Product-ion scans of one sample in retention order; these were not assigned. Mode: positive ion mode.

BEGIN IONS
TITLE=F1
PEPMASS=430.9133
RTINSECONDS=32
97.964 20
113.051 18
120.080 41
126.104 19
127.088 27
134.075 24
137.047 20
142.092 18
149.035 66
153.042 38
156.077 28
162.054 32
166.088 39
188.066 43
189.128 21
203.103 24
227.098 26
246.034 22
253.067 19
260.121 31
262.005 26
262.102 25
265.078 100
270.119 19
275.095 19
280.116 23
320.070 18
392.177 23
END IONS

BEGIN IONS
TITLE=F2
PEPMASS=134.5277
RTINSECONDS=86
58.950 7
84.959 10
91.056 13
94.043 5
106.038 10
106.963 12
107.049 100
108.053 7
116.934 18
118.916 8
119.038 7
124.975 10
END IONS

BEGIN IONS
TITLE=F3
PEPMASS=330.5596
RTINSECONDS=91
134.058 13
135.065 7
144.043 17
162.055 100
163.057 17
200.001 11
202.018 14
202.996 7
206.010 6
208.060 15
209.062 8
215.996 9
218.012 18
220.028 19
235.016 6
236.021 16
237.025 8
238.042 13
246.005 21
247.008 10
254.031 15
257.053 6
264.017 38
265.023 8
268.190 6
282.026 57
283.029 6
300.036 9
END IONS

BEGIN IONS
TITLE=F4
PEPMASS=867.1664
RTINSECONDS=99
246.007 2
264.017 4
282.027 7
300.039 1
453.060 100
454.063 20
455.064 6
457.054 1
471.071 23
472.074 6
473.076 1
END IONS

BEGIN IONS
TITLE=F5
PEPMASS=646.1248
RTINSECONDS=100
162.056 9
190.050 4
208.059 5
230.042 15
268.039 3
344.053 4
347.058 4
365.071 8
383.096 3
385.123 4
393.066 23
394.067 12
395.081 6
411.076 60
412.081 15
413.079 3
419.067 3
437.082 32
438.086 13
439.072 100
440.073 22
441.073 6
454.063 4
455.076 3
457.081 19
458.083 6
471.078 3
475.095 6
END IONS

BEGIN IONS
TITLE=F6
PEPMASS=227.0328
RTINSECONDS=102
116.050 32
119.048 5
134.059 21
136.078 5
144.044 38
145.046 7
162.055 100
163.058 11
172.006 16
174.021 13
174.985 8
178.995 5
183.019 6
184.006 18
190.017 9
192.033 11
200.001 12
202.017 23
205.002 10
206.012 19
207.021 5
208.029 9
210.042 15
218.012 12
220.027 28
222.003 7
223.014 5
224.021 16
END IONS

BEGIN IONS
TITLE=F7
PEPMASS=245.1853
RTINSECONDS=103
106.065 3
116.049 14
119.047 4
134.059 12
136.072 3
144.044 25
162.055 100
163.058 9
172.005 6
174.022 7
184.006 8
185.012 3
190.017 7
192.032 7
200.002 9
202.017 24
206.012 13
207.015 3
208.026 4
210.043 9
218.012 11
219.013 3
220.028 16
224.022 12
228.053 3
236.023 12
238.038 16
239.041 3
END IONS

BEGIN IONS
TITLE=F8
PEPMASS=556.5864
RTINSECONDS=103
100.075 13
162.055 100
190.048 26
208.059 39
230.039 19
246.006 38
253.097 13
255.012 13
264.018 51
273.024 87
274.037 14
282.027 46
283.041 18
324.040 15
347.130 15
350.034 23
351.100 20
361.029 14
369.005 17
397.056 17
404.034 13
405.034 16
408.026 14
446.006 13
453.054 19
489.923 13
491.012 17
509.026 32
END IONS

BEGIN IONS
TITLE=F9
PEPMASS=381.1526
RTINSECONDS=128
86.037 16
100.085 11
110.072 18
128.034 11
171.155 11
175.033 11
176.067 18
176.107 11
178.132 13
212.052 12
216.064 12
223.156 12
234.124 100
235.125 30
244.153 11
247.078 11
258.143 11
260.104 19
276.167 14
289.016 13
294.159 12
295.190 16
303.127 13
313.205 15
314.961 12
331.214 14
341.239 11
368.883 11
END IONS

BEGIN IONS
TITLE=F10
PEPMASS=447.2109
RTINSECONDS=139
95.064 8
117.035 17
118.036 7
145.027 53
146.033 20
151.060 7
154.088 7
163.041 7
165.052 13
173.131 6
175.038 17
177.054 100
178.057 18
193.017 8
198.099 7
201.058 9
211.120 7
215.098 9
217.039 7
221.099 7
238.105 7
255.171 8
267.114 6
272.105 6
311.094 8
323.084 8
359.110 12
392.832 7
END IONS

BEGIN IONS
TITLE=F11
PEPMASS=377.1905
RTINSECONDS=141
84.080 14
86.113 13
99.045 25
110.070 32
111.984 13
117.056 36
120.080 20
124.038 18
124.074 15
130.052 26
132.044 28
140.070 21
154.085 27
182.119 21
188.088 23
190.110 16
200.090 40
200.129 29
218.102 100
228.086 19
233.140 14
255.085 20
302.081 14
313.168 17
313.202 14
323.198 18
330.115 16
340.076 17
END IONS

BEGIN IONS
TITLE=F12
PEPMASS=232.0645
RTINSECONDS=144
92.055 22
105.057 33
108.051 23
116.054 25
118.061 26
120.045 27
121.048 21
130.063 41
132.046 100
137.048 60
138.070 32
143.071 24
146.028 36
146.057 22
147.981 25
154.938 23
155.010 28
157.084 31
158.095 56
168.080 52
168.921 31
174.055 29
186.090 32
188.072 38
196.076 32
199.062 24
201.066 27
214.085 40
END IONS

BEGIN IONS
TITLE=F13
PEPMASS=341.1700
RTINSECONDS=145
108.044 70
110.054 11
112.088 12
115.057 11
116.071 15
122.060 21
123.062 11
124.040 18
126.054 44
130.067 11
137.073 16
138.054 74
146.017 11
146.063 11
148.038 14
154.023 18
166.049 65
170.121 12
187.065 11
192.065 17
198.113 11
226.087 16
234.074 11
251.139 29
297.141 100
298.147 27
319.689 12
341.166 46
END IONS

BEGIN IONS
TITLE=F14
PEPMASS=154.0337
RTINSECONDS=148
45.974 3
77.039 3
81.038 4
89.037 2
91.055 10
92.057 3
99.955 2
101.035 5
102.035 7
103.042 3
107.014 3
107.057 3
117.056 8
118.063 5
120.025 3
121.035 3
124.972 4
127.040 3
127.898 3
128.049 100
130.064 6
132.047 4
134.940 3
140.035 3
140.982 2
145.024 3
145.053 8
146.060 42
END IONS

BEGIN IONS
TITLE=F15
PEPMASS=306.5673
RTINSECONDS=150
79.057 8
105.080 8
110.070 18
128.049 17
130.064 15
132.045 8
136.075 11
146.060 100
147.063 29
158.005 8
161.104 9
162.093 8
173.126 8
184.009 27
192.065 13
200.068 11
202.017 32
220.028 42
228.125 7
228.155 8
230.012 37
234.036 9
238.039 37
248.025 29
249.028 9
263.903 9
266.034 31
270.125 8
END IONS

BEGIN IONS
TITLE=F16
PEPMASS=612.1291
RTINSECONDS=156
136.075 5
146.061 4
199.186 3
202.014 8
214.047 3
230.011 55
231.015 5
236.026 3
238.044 5
247.945 3
248.023 73
249.025 9
252.017 3
257.027 7
266.033 76
267.035 9
269.032 3
284.043 7
293.124 3
385.172 3
410.167 4
420.128 3
421.069 100
422.072 31
423.074 6
439.080 26
440.080 6
451.193 3
END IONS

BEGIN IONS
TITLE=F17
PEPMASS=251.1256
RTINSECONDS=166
91.058 13
97.994 14
99.983 18
107.051 32
120.078 22
131.047 17
136.050 13
138.094 15
142.075 13
143.081 19
146.062 15
157.100 22
164.041 14
169.067 14
172.945 14
173.112 13
174.066 20
179.013 13
182.018 14
189.116 14
198.932 38
206.110 16
215.996 14
216.938 54
218.017 21
226.981 14
234.953 100
236.019 13
END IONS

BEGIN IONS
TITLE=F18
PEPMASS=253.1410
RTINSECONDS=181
105.067 27
107.083 22
109.099 28
111.041 24
120.083 28
122.015 21
123.043 29
128.020 30
129.066 30
133.099 44
134.048 21
135.116 28
139.005 25
142.009 21
144.044 27
162.058 28
167.035 21
181.015 29
183.114 20
216.938 34
217.037 24
218.010 22
221.048 67
234.949 42
236.024 32
239.058 100
240.195 25
247.097 24
END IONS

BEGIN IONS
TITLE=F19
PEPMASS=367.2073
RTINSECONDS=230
95.085 14
103.054 20
119.010 14
119.088 18
120.854 17
121.103 21
133.101 32
146.029 14
147.043 24
153.034 20
162.020 22
171.115 20
191.107 15
193.119 14
196.058 39
225.020 14
226.080 14
237.104 15
240.097 15
251.053 15
253.093 15
262.072 21
265.101 15
269.152 29
302.127 17
321.082 15
349.223 15
367.210 100
END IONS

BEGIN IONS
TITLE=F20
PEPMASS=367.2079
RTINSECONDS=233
81.074 13
107.049 21
120.079 33
130.067 18
133.072 16
134.098 14
138.052 14
138.090 21
139.012 19
143.086 18
151.039 16
156.039 18
156.076 16
157.085 14
158.100 19
160.083 14
179.066 19
187.110 18
193.043 17
196.061 26
203.142 18
237.103 14
253.107 17
266.109 16
267.175 15
285.096 15
365.187 19
367.207 100
END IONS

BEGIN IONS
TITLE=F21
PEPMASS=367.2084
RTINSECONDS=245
84.080 17
109.101 17
110.072 19
133.064 19
135.065 15
143.034 18
144.034 16
150.125 21
157.099 19
161.095 19
164.073 15
196.084 16
197.130 16
203.057 21
206.117 24
211.146 16
225.115 17
233.155 15
244.118 21
255.136 25
259.062 16
264.150 18
266.147 15
267.056 15
276.199 17
291.091 18
365.191 17
367.207 100
END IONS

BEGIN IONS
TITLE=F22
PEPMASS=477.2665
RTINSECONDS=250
120.082 8
125.086 4
137.060 5
145.099 4
177.051 4
187.142 6
211.069 4
247.084 5
253.079 6
267.055 5
271.121 6
272.039 5
325.144 4
333.169 10
347.202 5
351.183 17
352.185 4
369.063 7
369.192 5
387.074 5
387.208 4
388.212 4
399.118 4
405.245 83
406.248 19
433.155 4
475.273 6
477.266 100
END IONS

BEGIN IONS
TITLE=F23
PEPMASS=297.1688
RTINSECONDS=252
107.049 38
107.088 14
110.063 13
110.099 10
119.019 13
121.088 13
124.076 19
126.090 21
129.016 10
136.076 25
164.070 17
180.098 21
182.998 11
206.117 11
210.118 10
211.124 44
212.128 14
213.136 14
224.129 13
225.137 23
226.145 13
264.127 10
269.128 29
270.134 18
271.144 27
283.144 33
285.158 100
286.162 26
END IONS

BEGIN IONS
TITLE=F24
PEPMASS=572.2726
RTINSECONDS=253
129.107 9
137.057 12
161.135 4
167.070 6
175.075 5
183.181 4
184.067 5
206.114 7
213.118 5
217.086 5
239.146 8
240.108 6
258.107 6
259.094 5
267.184 6
283.159 5
289.100 5
343.204 6
347.114 5
351.655 5
353.170 5
370.071 4
426.101 4
468.203 6
473.298 6
511.289 5
515.241 4
572.271 100
END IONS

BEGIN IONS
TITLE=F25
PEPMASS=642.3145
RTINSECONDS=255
116.068 8
121.103 4
129.102 4
133.089 5
136.081 4
137.058 6
145.029 5
163.113 7
177.054 9
185.121 8
191.073 5
215.137 5
227.173 6
229.155 6
269.163 6
270.114 6
308.129 5
324.172 5
329.166 5
331.819 4
351.185 6
357.126 5
387.206 5
433.148 6
472.281 5
622.422 5
640.417 4
642.315 100
END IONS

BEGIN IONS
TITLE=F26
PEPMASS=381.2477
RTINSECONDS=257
84.083 50
86.069 29
109.027 37
117.034 39
117.074 36
119.083 44
120.082 52
123.078 43
131.069 73
145.024 32
145.103 57
147.045 34
159.115 29
165.076 46
175.111 53
176.102 30
190.085 32
195.114 50
210.120 29
224.149 42
239.125 34
240.113 30
242.079 34
271.064 28
295.124 31
326.191 30
341.135 31
379.244 100
END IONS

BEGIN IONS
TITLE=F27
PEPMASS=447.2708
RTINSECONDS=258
104.052 15
110.071 11
120.080 14
137.058 13
147.043 11
151.112 19
155.105 13
160.123 12
161.131 13
173.128 14
175.148 12
178.061 13
180.106 12
205.088 13
209.113 11
212.107 11
243.085 13
243.138 12
285.107 15
292.078 12
317.057 12
333.174 16
349.160 11
367.175 14
375.238 43
386.240 12
445.259 16
447.270 100
END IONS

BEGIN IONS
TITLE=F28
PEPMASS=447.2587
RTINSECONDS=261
91.054 3
95.086 3
105.071 3
110.071 4
124.075 3
130.064 3
133.102 3
134.029 5
136.062 3
140.105 4
145.028 4
145.100 4
147.117 3
149.133 3
156.075 3
173.133 3
177.052 3
199.145 4
243.086 3
285.120 3
287.156 5
351.184 4
369.189 3
375.235 100
376.238 23
377.240 4
445.254 5
447.257 72
END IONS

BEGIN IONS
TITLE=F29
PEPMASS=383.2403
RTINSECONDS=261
95.087 18
105.070 19
120.080 14
131.072 15
132.082 10
135.078 10
135.115 14
139.076 10
147.081 15
157.100 12
161.131 13
168.101 10
169.100 11
180.100 11
181.099 11
202.059 10
205.059 10
212.107 14
231.057 14
235.063 11
252.069 12
267.083 10
279.089 12
321.104 11
330.204 15
348.293 13
381.226 28
383.239 100
END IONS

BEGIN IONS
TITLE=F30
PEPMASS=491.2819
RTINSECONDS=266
125.095 3
128.068 3
130.064 4
130.085 5
163.146 5
175.115 3
175.147 3
183.183 5
236.103 3
255.168 3
259.097 3
261.152 4
304.197 3
331.155 4
333.177 4
338.182 3
351.184 8
352.189 4
369.195 11
407.251 8
408.257 3
419.261 100
420.263 23
421.270 5
457.311 3
475.316 3
489.312 4
491.281 100
END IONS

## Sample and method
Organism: Mus musculus
Mass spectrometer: maXis
Study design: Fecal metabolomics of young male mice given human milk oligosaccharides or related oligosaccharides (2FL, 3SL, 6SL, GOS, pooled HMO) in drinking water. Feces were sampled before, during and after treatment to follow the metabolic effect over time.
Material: feces
Treatment: drinking water only (control)
Time: day after treatment: d14
Treatment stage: Post-treatment
Method: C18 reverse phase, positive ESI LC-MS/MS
